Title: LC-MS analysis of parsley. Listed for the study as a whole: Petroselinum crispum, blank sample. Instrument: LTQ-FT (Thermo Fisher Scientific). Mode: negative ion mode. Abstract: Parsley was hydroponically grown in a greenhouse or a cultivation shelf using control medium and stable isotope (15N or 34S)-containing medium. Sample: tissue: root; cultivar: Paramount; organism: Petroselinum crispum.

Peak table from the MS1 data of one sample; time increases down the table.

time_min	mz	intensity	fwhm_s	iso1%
13.19	1071.8456	1.9e4	15	-
13.19	730.2543	1.6e4	24	-
13.19	673.2032	1.4e4	22	-
13.22	1070.3431	5.0e4	15	124
13.22	812.2678	4.0e4	40	-
13.22	732.2075	3.5e4	33	55
13.22	1014.3172	3.1e4	20	-
13.22	517.9693	2.3e4	34	-
13.22	181.0719	2.2e4	40	-
13.22	533.1364	1.6e4	31	-
13.22	1242.9050	1.6e4	9	-
13.22	921.2434	1.6e4	17	-
13.22	564.1320	1.4e4	13	-
13.26	545.2205	4.1e4	11	-
13.26	1241.4011	3.9e4	15	123
13.26	841.1346	3.5e4	40	-
13.26	1245.3886	3.3e4	13	85
13.26	491.1253	3.1e4	13	-
13.26	207.0504	3.1e4	24	-
13.26	1348.9419	2.9e4	49	-
13.26	432.1079	2.9e4	58	-
13.26	789.6470	2.8e4	23	-
13.26	1354.0200	2.6e4	45	-
13.26	417.1249	2.0e4	29	-
13.26	502.5057	1.9e4	17	-
13.26	517.4727	1.8e4	34	-
13.26	516.2358	1.7e4	23	-
13.26	325.1524	1.6e4	24	-
13.26	518.7158	1.6e4	25	-
13.26	833.2412	1.4e4	9	-
13.26	460.6305	1.4e4	17	-
13.29	773.2206	4.5e4	32	29
13.29	519.7146	2.1e4	29	-
13.29	768.2408	2.0e4	18	-
13.29	563.1467	1.7e4	25	-
13.29	895.3081	1.7e4	14	-
13.32	1250.3945	5.8e4	12	41
13.32	579.1780	3.0e4	23	-
13.32	980.3099	2.2e4	9	-
13.32	502.5148	1.8e4	9	-
13.32	368.5115	1.7e4	45	-
13.32	1118.8859	1.6e4	51	-
13.32	345.4791	1.5e4	19	-
13.32	387.1081	1.5e4	14	-
13.32	771.2412	1.5e4	11	-
13.34	1007.3326	4.9e4	12	39
13.34	1155.3561	4.2e4	16	-
13.34	1151.8706	3.3e4	10	-
13.34	984.7974	3.3e4	16	63
13.34	1215.3918	3.3e4	9	65
13.34	552.7633	2.8e4	14	-
13.34	419.1406	2.3e4	10	-
13.34	891.2547	2.2e4	12	-
13.34	1109.3931	1.6e4	12	-
13.34	974.3228	1.6e4	7	-
13.34	889.2677	1.4e4	10	-
13.34	448.2623	1.4e4	44	-
13.34	650.1182	1.4e4	12	-
13.37	227.0773	5.1e4	9	-
13.37	191.0553	4.5e4	7	-
13.37	991.3493	3.4e4	12	61
13.37	649.2309	3.3e4	14	-
13.37	1065.3214	3.1e4	10	94
13.37	881.2552	3.0e4	14	34
13.37	614.1441	2.9e4	9	-
13.37	813.2352	2.9e4	18	89
13.37	975.2463	2.6e4	12	-
13.37	1155.8577	2.4e4	18	-
13.37	894.2623	2.2e4	10	-
13.37	632.2049	2.1e4	10	-
13.37	1322.4270	1.8e4	12	-
13.37	565.6098	1.5e4	32	-
13.37	1232.3938	1.5e4	9	-
13.37	992.2364	1.3e4	14	-
13.40	209.0662	5.3e4	16	-
13.40	601.1381	4.2e4	15	21
13.40	935.2743	3.1e4	12	-
13.40	181.0713	3.0e4	34	-
13.40	1097.3271	1.5e4	10	-
13.40	1236.3852	1.4e4	10	-
13.40	1023.3269	1.4e4	7	-
13.43	401.1300	7.3e4	10	-
13.43	943.2574	4.9e4	15	35
13.43	601.1302	4.4e4	15	-
13.43	984.2953	4.3e4	14	-
13.43	1105.3095	2.2e4	15	-
13.43	254.0519	2.1e4	14	-
13.43	399.1145	1.8e4	7	-
13.43	796.1769	1.5e4	7	-
13.46	533.1582	3.6e4	16	24
13.46	653.2147	2.1e4	14	-
13.46	533.1837	1.5e4	14	-
13.46	531.1568	1.3e4	14	-
13.49	665.2150	5.9e4	10	20
13.49	837.2228	1.8e4	38	-
13.49	720.2054	1.6e4	38	-
13.52	405.1079	7.2e4	7	-
13.52	519.1569	4.4e4	23	-
13.52	1123.3204	3.2e4	34	58
13.52	373.1351	2.9e4	16	-
13.52	536.1469	2.6e4	14	-
13.52	861.2734	2.4e4	21	46
13.52	634.1241	2.0e4	12	-
13.52	763.1912	1.8e4	7	-
13.52	959.2508	1.6e4	16	-
13.54	227.0771	5.1e4	25	-
13.54	781.1880	4.9e4	23	26
13.54	371.1195	4.7e4	10	-
13.54	617.1337	2.8e4	14	-
13.54	789.2525	2.5e4	12	-
13.54	690.9716	2.0e4	7	-
13.54	721.1980	1.8e4	36	-
13.54	329.0726	1.5e4	10	-
13.57	179.0563	3.1e4	12	-
13.57	1161.2680	2.4e4	21	42
13.57	863.2901	2.0e4	12	-
13.57	614.1987	1.9e4	9	-
13.60	829.2945	6.7e4	32	40
13.60	179.0556	3.7e4	12	-
13.60	723.2189	1.7e4	11	-
13.60	1070.3435	1.4e4	12	-
13.60	223.0457	1.3e4	16	-
13.60	813.2716	1.3e4	32	-
13.63	403.1094	5.1e4	11	-
13.63	488.1622	1.8e4	18	-
13.63	830.1818	1.5e4	28	-
13.63	827.2674	1.5e4	18	-
13.66	813.1918	7.1e4	12	26
13.66	471.0758	5.8e4	14	-
13.66	470.1516	4.7e4	16	-
13.66	286.0416	4.4e4	16	-
13.66	269.0515	4.3e4	18	-
13.66	377.0857	2.3e4	18	-
13.66	488.0661	2.0e4	16	-
13.66	819.1483	1.7e4	7	-
13.66	515.0659	1.5e4	13	-
13.69	612.1895	5.8e4	11	27
13.69	227.0773	4.6e4	43	-
13.69	545.2201	2.3e4	11	-
13.69	313.0412	1.8e4	20	-
13.69	369.1151	1.8e4	9	-
13.69	373.0988	1.3e4	9	-
13.72	251.0410	3.6e4	18	-
13.72	205.0348	2.7e4	11	-
13.75	635.1445	4.5e4	7	-
13.75	578.1402	3.8e4	9	-
13.75	401.1302	1.6e4	7	-
13.78	457.0967	7.2e4	7	-
13.78	223.0461	5.9e4	11	-
13.78	477.1464	4.8e4	7	-
13.78	391.1458	4.0e4	7	-
13.78	592.2099	2.4e4	7	-
13.78	533.1362	2.3e4	13	-
13.78	267.0722	1.3e4	9	-
13.81	419.1045	6.7e4	5	-
13.81	601.1295	5.1e4	11	-
13.81	595.1729	4.5e4	5	-
13.81	727.2142	2.9e4	5	-
13.81	523.1887	2.1e4	11	-
13.81	815.2671	1.8e4	7	-
13.81	464.1409	1.5e4	9	-
13.81	415.0730	1.3e4	7	-
13.84	985.2895	7.1e4	6	-
13.84	1109.3634	5.8e4	12	-
13.84	771.2411	5.1e4	5	-
13.84	531.1568	4.7e4	6	-
13.84	621.1874	3.3e4	12	-
13.84	399.0776	2.4e4	10	-
13.84	614.1973	2.4e4	14	-
13.84	799.2361	1.8e4	10	-
13.87	309.0462	7.2e4	8	-
13.87	959.6888	6.3e4	12	-
13.87	695.1885	6.2e4	6	-
13.87	931.2777	5.9e4	6	-
13.87	967.4319	5.8e4	12	-
13.87	1120.6274	5.5e4	12	-
13.87	796.1232	5.4e4	10	29
13.87	867.2731	5.3e4	8	-
13.87	747.0949	5.1e4	13	-
13.87	133.0139	4.6e4	13	-
13.87	924.1817	4.3e4	6	-
13.87	795.2041	4.2e4	6	-
13.87	455.1039	4.1e4	8	-
13.87	735.2301	4.0e4	6	-
13.87	810.2456	3.9e4	6	-
13.87	520.7181	3.9e4	12	-
13.87	603.1412	3.8e4	6	-
13.87	847.0759	3.4e4	12	-
13.87	453.0998	3.3e4	10	-
13.87	520.4672	3.2e4	14	-
13.87	841.1338	3.2e4	16	-
13.87	739.2133	3.2e4	6	-
13.87	480.4939	3.1e4	12	-
13.87	839.1718	3.0e4	10	-
13.87	520.3417	3.0e4	14	52
13.87	529.1521	2.9e4	8	-
13.87	819.2040	2.7e4	10	-
13.87	517.3481	2.6e4	12	47
13.87	552.7593	2.5e4	13	-
13.87	845.0861	2.4e4	12	-
